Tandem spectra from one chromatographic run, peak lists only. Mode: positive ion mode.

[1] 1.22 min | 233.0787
strong (>30%): 233.076
medium (5-30%): 231.174 193.019 89.069 163.073 188.997 194.942 151.150 217.103 147.986 207.032 214.160 185.953 213.078 183.104 216.002 230.936 190.961 210.070 231.090

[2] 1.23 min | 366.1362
strong (>30%): 192.905 130.061 211.984 212.010 253.118 250.941 360.673 337.702 361.342
medium (5-30%): 342.073

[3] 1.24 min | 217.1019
strong (>30%): 217.099 201.039 215.092 129.945 144.073 151.936 195.056 162.798
medium (5-30%): 194.934 199.971 178.094

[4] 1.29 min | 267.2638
strong (>30%): 265.144 138.968 249.125 219.942 153.057 201.050 195.129 207.069 157.087 209.122 251.907
medium (5-30%): 265.103

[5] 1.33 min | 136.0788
strong (>30%): 134.085 115.964

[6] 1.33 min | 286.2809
strong (>30%): 263.078 215.055 267.087 136.079 286.282 215.035 227.089 268.957 131.000 267.064 195.168 245.071
medium (5-30%): 220.938 91.996

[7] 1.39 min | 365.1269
strong (>30%): 104.998 283.125 227.206 307.870 117.100 146.072 235.947 289.108 323.932 333.317 363.107 347.309 270.909 362.035 342.172
medium (5-30%): 178.099

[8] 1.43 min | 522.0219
strong (>30%): 365.144 407.980 436.889 337.100 409.139 239.033 188.071 284.984 145.964 424.986 500.998 501.212 501.377 249.057 461.073
medium (5-30%): 233.067 293.214 310.806 439.209 462.973

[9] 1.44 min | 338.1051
strong (>30%): 338.108 197.041
medium (5-30%): 90.862 249.044 263.011 243.056 255.105

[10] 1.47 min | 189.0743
strong (>30%): 170.059 118.063 115.056 115.087 117.063 104.052 146.061 91.058 187.101 169.085 173.078 142.064 143.072 147.043 108.853 163.943 147.969
medium (5-30%): 146.168

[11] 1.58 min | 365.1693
strong (>30%): 300.059 243.099 146.910 363.225 324.962 153.992 363.293

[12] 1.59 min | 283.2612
strong (>30%): 271.785 208.981 248.049 281.137 152.062 266.002 190.992 247.132 247.241 281.173 266.986 266.034

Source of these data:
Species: Homo sapiens
Mass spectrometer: maXis
Sample: method: electrospray ionization (positive), C18 reverse phase, maXis Impact; clinical group: healthy; material: skin swab; extract: ethanol-water (1:1)
Data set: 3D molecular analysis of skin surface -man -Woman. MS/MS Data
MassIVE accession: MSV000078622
